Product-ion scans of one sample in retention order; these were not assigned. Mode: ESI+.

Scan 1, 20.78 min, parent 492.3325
474.3092 2
416.3055 5
415.3014 20
414.2967 100
340.2721 3
339.2674 15
322.2555 2
321.2563 6
304.1903 2
119.0833 2
109.0963 2
107.0784 3
105.0665 4
95.0783 2

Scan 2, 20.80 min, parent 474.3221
472.3391 15
471.3654 9
441.2532 11
439.3193 13
438.3387 10
422.3319 12
415.2939 38
414.2922 76
413.2643 9
411.2322 11
403.2234 9
378.2998 8
365.2161 9
359.2509 10
355.2579 11
339.2728 16
321.2703 16
313.2068 8
312.1291 9
310.1124 10
295.2367 11
281.1920 8
277.2963 8
271.3232 22
270.3159 100
125.0874 9
107.0762 11
105.0642 98

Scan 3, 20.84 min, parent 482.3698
480.3597 41
467.3547 13
467.2325 13
466.3589 26
465.3491 100
462.3127 23
446.3048 14
427.3149 19
421.2000 14
412.3006 33
409.3175 30
409.1420 13
370.2970 14
369.2770 17
367.2938 13
355.2515 13
349.2576 19
317.1842 24
312.1225 14
310.1878 17
309.2177 28
293.2066 20
291.2123 18
277.1523 14
275.1967 13
157.1211 29
105.0677 61
97.0578 25

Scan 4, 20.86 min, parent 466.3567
464.3419 2
464.2216 3
431.2695 2
416.3201 6
415.3174 39
414.3073 10
413.3045 32
398.3082 21
397.3078 100
396.2975 12
395.2925 56
387.2865 2
385.3015 2
379.3051 3
369.2706 3
355.2634 2
349.2590 2
337.2311 2
301.2110 2
291.1878 3
267.2099 3
145.0977 2
131.0752 2
119.0762 4
109.0971 5
107.0814 8
105.0639 9
91.0456 3

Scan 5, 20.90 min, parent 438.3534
436.2378 4
404.3151 3
402.2894 8
387.3266 16
386.3022 17
385.3013 68
384.2890 100
370.3225 8
369.3124 32
368.2994 18
367.2955 82
366.2857 7
358.2873 5
357.2768 13
351.2944 10
349.2871 7
340.2791 9
339.2686 30
322.2603 6
321.2567 12
277.1961 5
145.0986 3
126.0324 3
121.0984 3
119.0854 4
109.0936 6
107.0860 8
105.0663 11

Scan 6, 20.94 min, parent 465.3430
463.2962 48
449.3003 36
448.2450 19
446.2041 19
431.2809 25
429.1416 18
415.2908 18
414.3049 69
413.3088 63
412.2685 17
397.3033 57
395.2961 100
369.2798 47
365.2157 18
347.1704 19
344.6874 16
337.2624 26
333.2316 22
327.1191 17
325.2667 44
307.2081 25
295.2242 33
287.3052 23
286.2946 31
277.1931 18
105.0655 45
97.0922 20
91.0486 41

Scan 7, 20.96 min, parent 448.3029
448.3080 30
446.3212 23
432.2268 17
431.2478 14
430.2620 14
429.3338 12
428.2718 10
417.2435 14
416.3088 10
415.3091 30
414.3031 31
398.3190 27
397.3078 100
379.2916 12
315.2067 14
313.1957 19
304.1821 10
297.1399 9
289.1967 14
286.3016 77
284.2694 9
277.2086 18
271.2150 26
261.1981 9
123.0827 10
107.0671 12
105.0640 37
93.0648 10

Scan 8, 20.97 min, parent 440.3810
438.2528 2
405.2880 2
389.3159 2
388.3353 7
387.3247 30
386.3142 2
385.2955 6
371.3280 3
370.4406 2
370.3149 27
369.3119 100
368.3064 2
367.2914 4
358.2818 2
357.2768 7
352.3033 11
351.2980 38
297.2591 2
295.2520 2
281.2217 4
275.2359 1
121.0934 1
117.0609 2
109.0969 2
108.0707 2
107.0830 3
105.0671 7
95.0747 3

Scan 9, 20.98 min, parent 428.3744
428.3683 86
426.2642 2
412.2828 2
409.2997 8
373.2587 5
356.2498 2
355.2584 4
353.2343 2
330.3354 2
314.2089 2
310.2804 23
309.2748 100
309.1535 2
308.1695 2
300.1057 1
293.2215 3
283.2351 2
282.2342 4
281.2326 3
275.1899 2
273.2157 2
255.2084 2
111.1150 2
108.0827 2
105.0677 1
99.0436 2
95.0811 2
93.0645 1

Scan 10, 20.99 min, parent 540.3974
538.3724 3
538.2567 6
525.3566 4
490.3611 4
489.3400 4
485.3123 7
467.3201 4
397.2957 6
387.2618 4
374.2765 10
373.2717 20
370.1955 3
361.2641 3
357.2615 11
356.2644 39
355.7500 4
355.2601 100
339.2639 6
337.2434 8
335.2272 11
334.2029 3
333.1978 6
299.0855 5
119.0791 4
118.0726 5
107.0436 4
106.0730 3
105.0640 7

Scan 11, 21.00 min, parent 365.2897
363.3057 64
363.1530 29
347.2067 36
345.3478 19
345.1664 24
332.9996 23
329.2108 25
328.2397 21
323.2660 24
319.1679 23
309.1885 19
307.2518 47
304.3089 24
303.1790 27
301.2805 27
296.2360 36
295.2352 100
293.1469 22
292.1024 29
287.2731 21
277.2637 26
275.2122 20
273.0370 19
253.1843 23
122.0695 29
121.1027 21
110.0267 29
105.0695 53

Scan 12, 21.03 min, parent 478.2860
461.3037 3
460.3192 3
443.2013 5
428.3174 7
427.3115 32
410.3080 13
409.3110 62
391.2983 6
365.3356 3
338.2760 17
337.2704 100
314.2168 4
313.2150 4
306.2754 9
296.2234 5
295.2301 15
287.3067 19
286.3089 85
277.2204 7
273.1665 4
263.2293 4
133.0943 3
119.0763 4
109.1069 5
107.0802 4
105.0631 11
98.9749 5
95.0824 8

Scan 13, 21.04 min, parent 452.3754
450.2968 6
436.2759 4
434.2109 3
433.3074 3
419.3158 3
418.3356 4
417.3287 21
416.2981 3
415.3190 4
414.3044 7
399.3388 9
397.2939 5
384.3261 14
383.3300 100
382.3207 7
381.3117 24
365.3163 18
364.2975 8
363.3016 20
307.1144 4
296.1380 3
287.3204 3
286.3133 3
271.2141 5
110.0979 3
109.0982 18
105.0628 8
98.0022 3

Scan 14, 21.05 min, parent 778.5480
725.5264 16
724.5226 19
709.3325 14
707.5161 14
706.4968 22
468.3420 19
467.3064 49
466.3047 56
448.3109 40
442.1659 15
437.2760 14
432.3050 16
431.3050 25
430.3030 42
415.3171 18
413.2929 31
412.2864 44
375.1513 14
355.2675 17
338.2547 26
337.2495 32
329.1807 15
295.2188 21
293.2202 20
284.3219 13
278.2101 42
277.2133 100
105.0751 14

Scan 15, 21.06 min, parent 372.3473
370.1538 5
357.2535 5
356.2427 7
337.2437 2
334.1769 4
327.1556 3
321.2295 3
319.1583 4
297.1844 2
293.2696 3
291.2303 3
284.2655 15
283.2628 67
283.1542 4
282.2102 3
277.2250 10
275.1668 2
155.0740 2
147.1306 3
131.0766 2
129.0607 2
122.0935 3
107.0762 5
106.0697 39
105.0691 100
104.0568 3
103.0524 10
95.0798 4

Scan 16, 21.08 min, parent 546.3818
529.3381 2
512.3467 1
511.3382 2
496.3289 1
495.3361 6
494.3340 30
493.3322 87
477.3255 7
476.3211 37
475.3204 100
457.3028 1
374.2745 1
373.2657 2
356.2718 3
355.2646 8
338.2544 1
337.2552 2
123.0679 1
122.0663 5
121.0625 52
109.0945 1
107.0816 2
103.0528 6
93.0642 3
91.0480 3

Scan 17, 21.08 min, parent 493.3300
491.4077 8
491.2101 14
478.2348 8
477.3329 10
476.3224 9
475.3229 76
457.3063 7
456.3315 9
441.1776 8
423.3646 8
415.2981 8
393.2096 10
391.2281 8
360.2108 11
338.2651 8
337.2505 8
306.1317 9
298.3085 8
297.1096 7
288.3197 8
287.2939 31
286.3044 100
158.0841 8
121.0623 40
109.1103 8
105.0648 25
103.0454 8
101.0422 8

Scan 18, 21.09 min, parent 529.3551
527.3448 3
513.2237 2
495.3451 3
494.3362 11
493.3286 32
477.3213 9
476.3206 41
475.3181 100
473.3272 2
462.2576 5
455.3393 5
413.3020 2
356.2781 3
355.2569 12
337.2437 8
335.2136 2
327.2002 3
321.2552 3
310.2348 2
295.2086 2
277.2116 2
122.0651 4
121.0623 44
119.0751 3
105.0719 6
99.0368 3
93.0685 3
91.0496 6

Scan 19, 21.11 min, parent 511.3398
511.3346 27
509.3257 14
497.3716 14
494.3848 11
493.3368 32
476.3295 21
475.3178 100
465.2476 11
459.4689 11
459.2121 11
456.3771 15
456.2886 13
442.3488 13
441.3354 12
437.2965 11
359.0787 12
355.2598 18
339.2777 21
325.2783 14
319.1600 21
301.2510 14
299.2501 53
289.1763 14
277.2079 12
121.0628 51
103.0465 29
95.0816 10
91.0439 16

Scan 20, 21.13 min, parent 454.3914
452.3106 2
438.2533 1
436.2495 4
418.2505 1
417.3292 2
402.3372 3
401.3442 10
399.3137 1
385.3364 2
384.3332 18
383.3278 74
381.3099 2
367.3368 2
366.3218 26
365.3194 100
328.1592 4
309.2690 2
297.1368 2
296.1293 9
283.2368 2
277.2097 1
131.0770 2
126.0345 3
109.0995 4
107.0818 2
105.0675 4
99.0157 2
95.0774 2

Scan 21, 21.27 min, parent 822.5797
822.5837 100
807.5165 14
806.5541 17
805.5641 14
761.5093 5
655.6346 6
649.8135 6
514.2384 6
513.3042 13
512.3146 9
511.3296 11
494.1335 5
476.3111 8
450.3288 5
440.2782 5
433.2581 6
430.2764 5
405.2500 6
388.2527 5
353.2144 6
339.2275 5
336.2174 6
335.2132 10
314.2401 5
257.1404 5
246.1451 5
136.1062 5
131.0858 5

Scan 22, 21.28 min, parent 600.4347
600.4379 28
598.3862 7
598.2739 6
584.4016 11
583.4008 25
560.3031 5
547.3514 10
488.3122 5
457.3299 10
456.3401 15
414.2993 17
385.2940 5
383.3378 9
357.1884 7
355.2603 10
352.2362 5
337.2477 12
336.2137 6
335.2219 15
309.2113 5
299.2500 6
298.0906 6
291.2200 11
256.1130 8
106.0703 7
102.0557 7
101.0551 100
93.0658 5

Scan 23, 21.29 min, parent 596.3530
594.3705 6
593.3745 3
593.2823 3
583.4090 4
562.3976 4
560.3809 3
546.3716 3
544.3362 4
474.1869 3
457.3215 6
456.3395 29
455.5156 3
455.3369 100
454.9933 3
414.2951 9
413.2755 3
401.2903 4
383.3073 5
373.2863 3
355.2644 4
337.2388 5
334.1827 3
313.7493 3
295.2353 3
285.2609 3
125.0781 3
121.0975 3
101.0564 6

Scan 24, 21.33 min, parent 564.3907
548.3012 2
547.3706 7
546.3694 8
530.3702 9
529.3660 34
528.3702 100
527.5438 2
511.3633 2
510.3433 4
414.2869 4
396.2898 4
383.2993 2
380.2281 2
357.2674 3
356.2517 2
355.2523 3
340.2748 4
339.2678 23
323.2032 3
322.2615 4
321.2483 10
298.2222 2
295.2473 2
121.0276 2
119.0806 3
107.0803 2
105.0665 7
93.0628 2

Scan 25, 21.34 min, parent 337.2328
337.2352 68
335.2201 100
321.2261 2
319.2035 3
316.0375 2
303.2475 2
302.2294 2
293.1114 3
292.3044 2
287.1273 2
285.2148 3
283.2093 5
276.2145 2
273.1580 2
268.1739 2
264.2506 3
146.0419 2
137.1421 2
124.9048 2
121.0583 2
118.0632 2
117.0522 2
113.0314 3
112.0354 3
105.0675 8
103.0411 2
101.0330 2
95.0882 2

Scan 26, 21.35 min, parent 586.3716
586.3633 100
584.3670 12
583.3925 4
569.3486 4
567.3745 10
552.3223 4
549.3848 5
534.3173 5
532.3031 15
514.2935 4
472.3252 4
429.2733 3
414.2995 5
412.2847 5
391.2560 3
364.1006 3
359.2417 4
356.2786 3
355.2639 6
335.2243 5
313.2665 12
273.1486 4
271.1123 4
149.1131 4
121.0291 4
119.0845 4
109.0809 4
107.0815 7

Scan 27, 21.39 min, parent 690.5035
690.4982 100
688.3616 3
675.4914 5
674.4650 16
673.4753 40
639.3911 2
586.4241 2
547.3124 3
503.2679 2
498.3620 2
487.1412 3
485.2840 2
453.3227 3
441.2542 3
409.3230 2
380.3214 2
379.2382 3
378.2296 2
377.2270 12
373.1808 3
371.2340 2
361.2147 2
353.2252 2
351.2131 2
336.2174 3
335.2214 9
309.1873 5
298.1304 2

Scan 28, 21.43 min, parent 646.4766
646.4724 99
644.3589 6
643.3492 3
631.4600 5
630.4492 22
629.4408 49
596.3934 3
585.4109 5
503.3033 13
460.2870 3
459.2771 7
441.2685 3
414.3214 3
355.2624 4
353.2278 7
352.1690 3
347.2495 3
337.2339 8
336.2174 20
335.2185 100
334.2028 9
333.2013 20
329.1845 3
328.1473 3
295.2338 4
277.2152 3
272.1255 3
267.1446 3

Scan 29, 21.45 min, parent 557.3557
557.3548 57
555.3481 25
540.2650 11
539.3856 14
522.2667 9
521.3490 19
505.3393 16
504.3264 20
503.3040 38
454.2843 12
450.3181 10
432.3025 14
431.3089 10
415.3006 38
414.2982 100
412.2798 23
371.2393 11
366.0756 9
357.2757 10
355.2506 12
343.1841 10
337.2549 24
335.2111 15
279.2463 10
121.0570 10
119.0451 9
108.0387 74
107.0469 16

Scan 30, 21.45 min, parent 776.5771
761.5333 52
760.5438 68
759.5302 88
602.4106 52
510.3257 37
483.3244 68
466.2664 98
465.2193 55
464.2424 81
463.3016 47
461.3266 40
448.2916 100
439.2226 38
432.3148 37
429.3335 35
423.1901 49
414.2892 51
408.3050 35
402.2400 37
401.1797 40
365.1935 42
338.2360 35
337.2446 37
336.2272 35
335.2098 63
309.2454 52
293.2215 47
121.0921 38

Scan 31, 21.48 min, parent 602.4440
602.4380 97
600.3359 17
588.4190 8
587.4065 8
586.4238 35
585.4164 100
583.4081 6
582.3700 5
570.4100 9
563.3445 11
552.4020 5
498.3651 6
460.2871 8
459.2740 19
441.2373 5
415.2607 10
414.3009 23
409.3358 5
398.2303 5
397.2414 9
357.2616 8
356.2726 8
355.2578 27
353.2223 5
321.2416 8
309.2006 9
283.1588 8
101.0496 12

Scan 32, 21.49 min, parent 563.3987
563.4028 9
548.3538 2
547.3354 3
546.3796 9
545.3711 5
530.3653 8
529.3707 39
528.3673 100
527.3752 8
511.3624 3
510.3771 7
509.3588 11
491.3448 4
421.3695 4
414.3056 7
371.2580 5
357.2713 4
353.2442 3
340.2752 4
339.2622 17
336.2378 4
335.2364 7
321.2532 4
293.2135 2
119.0799 4
105.0632 6
95.0770 3
91.0530 3

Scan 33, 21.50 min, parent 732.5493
732.5410 100
730.4868 6
717.4904 13
716.5333 14
715.5184 21
541.3797 4
426.2831 4
425.2866 5
423.2148 6
421.2612 4
419.2423 7
418.1576 4
407.3004 7
401.2361 4
387.2447 5
379.1412 4
351.1841 4
349.2635 7
341.2215 6
335.2225 21
326.2558 5
313.2629 4
301.2321 6
295.2162 7
291.2136 11
256.0849 4
117.0860 10
105.0656 5

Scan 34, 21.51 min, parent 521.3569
521.3560 39
519.3217 73
506.3166 24
505.2123 22
504.2994 35
503.3125 38
485.3312 24
484.3848 27
480.2310 19
461.2248 19
457.2801 18
420.2215 36
412.2676 18
399.2836 18
369.1847 19
361.1346 18
354.2618 21
352.1917 28
342.1458 44
339.2766 23
320.1460 17
317.1964 25
316.0489 23
315.1841 34
283.1886 21
107.0775 18
105.0694 100
91.0465 22

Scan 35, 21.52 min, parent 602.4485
602.4434 97
600.3527 3
587.4282 8
586.4235 34
585.4207 100
565.4013 3
548.3019 3
542.4088 3
541.3902 7
497.3670 5
460.2776 4
459.2762 24
453.3508 2
416.2454 2
415.2525 4
414.3033 5
409.3002 4
397.2578 3
371.2294 4
365.2832 2
355.2501 5
353.2186 4
327.2095 3
309.1928 5
177.1099 2
133.0833 4
117.0870 2
105.0623 2

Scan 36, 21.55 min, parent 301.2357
299.3463 36
299.2009 14
283.2271 43
282.3028 4
281.7424 3
266.1962 7
265.2103 72
265.0510 4
239.8939 6
194.8939 10
123.1111 10
119.0808 30
117.0481 4
113.0520 11
112.0340 12
111.0693 32
110.0605 100
109.1217 8
108.0834 10
107.9738 3
107.1031 6
105.0673 44
103.0666 12
97.0423 11
96.0346 51
95.0756 4
92.0490 10
91.0466 11

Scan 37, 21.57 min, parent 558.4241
558.4218 65
543.3989 9
542.5748 2
542.3946 36
541.3920 100
498.3568 2
497.3663 11
453.3419 5
416.2604 5
415.2523 38
409.3215 3
397.2533 2
390.2825 2
372.2308 3
371.2249 8
369.1892 2
365.2768 3
353.2178 4
347.2612 2
327.2063 4
317.2097 3
309.1862 4
283.2741 2
283.1696 5
266.1666 2
265.1678 3
259.2188 3
133.0832 9

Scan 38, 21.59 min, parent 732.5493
732.5446 100
717.5278 3
716.5164 13
715.5186 28
523.3796 3
483.3432 2
465.3293 6
425.3070 4
423.2777 5
422.3334 8
421.3318 23
420.2371 4
419.2264 4
408.3110 3
407.2941 6
369.2827 3
367.2565 5
363.3234 3
349.2523 10
336.2126 3
335.2156 10
317.2056 6
313.2285 3
296.2911 3
295.2255 4
292.2195 3
291.2127 17
117.0855 5

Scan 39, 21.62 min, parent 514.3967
514.3915 22
499.3689 7
498.3712 29
497.3669 100
453.3425 12
410.3287 2
409.3159 8
397.2602 4
373.2445 2
372.2310 11
371.2292 52
365.2993 2
359.2752 6
358.2792 10
357.2771 3
355.2633 6
353.2139 2
327.1985 17
321.2545 3
309.2059 2
303.2448 4
284.1833 3
283.1639 5
265.1609 3
259.2290 3
133.0827 15
117.0817 4
95.0788 2

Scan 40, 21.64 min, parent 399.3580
298.2953 3
297.2982 18
296.2925 100
206.1542 1
122.0934 4
106.0717 8
105.0665 70
103.0503 4

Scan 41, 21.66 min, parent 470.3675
468.3210 2
455.3553 4
454.3393 23
453.3406 100
453.1431 2
452.3927 1
433.2765 2
416.3236 4
415.3120 5
409.3187 8
389.2663 2
365.2803 5
355.1838 1
339.2740 2
329.2024 2
328.2058 3
327.1994 36
321.2611 3
305.2027 2
291.1884 2
283.1820 5
265.1682 2
259.2238 3
221.1117 2
133.0846 8
117.0880 3
109.0681 2
105.0649 2

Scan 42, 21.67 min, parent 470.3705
455.3492 2
454.3430 26
453.3402 100
452.2872 2
424.2975 2
417.2968 2
415.3107 5
409.3155 12
375.2561 1
366.2954 2
365.2896 7
339.2603 3
335.2214 2
328.2056 9
327.2020 43
321.2718 4
309.1827 3
307.2296 1
284.1703 1
283.1792 8
279.1916 1
277.2263 2
275.1911 1
265.1506 2
221.1349 1
133.0883 8
117.0837 4
89.0537 4

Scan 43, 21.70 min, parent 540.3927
540.3928 2
538.3021 1
537.2955 1
487.3405 1
375.2829 1
374.2740 7
373.2734 25
357.2685 5
356.2671 25
355.2625 100
338.2569 1
337.2465 5
319.2370 1
133.1018 1
107.0822 2
105.0664 2
95.0813 1

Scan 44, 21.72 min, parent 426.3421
424.3000 1
411.3357 4
410.3197 21
409.6514 1
409.3134 100
409.0275 1
408.2271 2
407.2631 2
393.2662 2
383.2329 1
373.2523 2
366.2849 2
365.2863 10
355.2584 3
338.1625 3
335.1148 1
321.2746 5
291.0829 4
288.1739 2
284.1799 7
283.1762 40
277.2390 1
261.2353 1
259.2193 2
177.1193 1
133.0860 15
107.0737 2
105.0650 5

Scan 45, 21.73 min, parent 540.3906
540.3922 2
538.3101 2
537.3066 2
487.3423 1
375.2791 1
374.2797 6
373.2735 28
357.2713 4
356.2657 26
355.2621 100
338.2527 1
337.2525 4
319.2324 1
133.0970 1
119.0800 2
107.0850 2
105.0671 3

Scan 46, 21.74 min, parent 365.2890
363.2123 100
355.1364 30
350.1649 40
349.2062 46
348.2004 48
346.2725 43
345.3458 29
345.2551 44
331.2677 79
323.0146 29
321.2883 38
320.2092 44
318.2191 28
317.2018 58
316.0644 25
309.1660 28
293.0401 33
291.1888 26
289.2220 40
262.0657 42
222.0859 28
134.0525 39
120.0792 38
116.0703 33
111.0787 35
105.0660 100
103.0507 43
96.0686 29

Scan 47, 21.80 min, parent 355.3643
355.3654 19
339.3391 1
338.3382 5
325.3284 6
324.3243 21
192.1349 1
122.0942 7
106.0698 6
105.0669 100
104.0547 1
103.0504 6

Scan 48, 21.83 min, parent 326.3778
326.3769 100
293.2052 1
122.0953 1
106.0708 1
105.0672 17
103.0496 1

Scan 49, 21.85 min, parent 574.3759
574.3674 7
572.3573 1
559.2571 1
558.3271 2
555.3459 2
539.3636 1
518.3688 1
511.3023 1
441.2509 1
379.1850 1
374.2728 10
373.2694 31
358.1030 1
357.2690 4
356.2679 23
355.2602 100
355.0356 1
351.2329 2
338.2447 2
337.2616 4
277.2725 1
273.1670 3
136.0636 1
119.0778 1
107.0819 3
105.0644 5
95.0744 1
94.0541 1

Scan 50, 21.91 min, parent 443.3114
441.4242 85
441.3169 68
441.2157 85
427.2954 68
426.3112 61
425.2807 49
424.3119 53
409.2766 42
399.1087 43
396.2803 43
391.3721 62
374.2033 39
371.2717 39
351.1933 39
341.3175 100
335.2380 75
333.2099 52
317.2426 43
311.1789 43
303.1004 39
295.2248 63
277.1975 65
275.1885 47
263.1829 39
261.1771 43
135.1090 42
109.0955 80
105.0603 72

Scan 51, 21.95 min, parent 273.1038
273.1034 100
271.0641 1
256.1158 2
254.0863 1
235.2364 1
196.7806 1
185.1070 1
173.1449 1
168.1332 2
167.0602 3
162.0939 1
159.0562 1
156.9777 1
154.0813 1
143.0748 1
141.0535 3
140.0451 22
116.0561 1
114.0228 1
113.0322 2
110.0536 4
105.0384 3
104.9648 1
98.9667 1
91.0415 1
90.9960 1

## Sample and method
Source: Niallia circulans
Mass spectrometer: micrOTOF-Q II
Preparation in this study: Cultivation in A1 liquid medium, ethyl acetate extraction, LC-MS on micrOTOF-Q II.
Medium: A1 liquid medium
Material: culture extract
Extract: ethyl acetate
Dataset: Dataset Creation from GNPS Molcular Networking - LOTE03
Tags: Marine, Bacteria
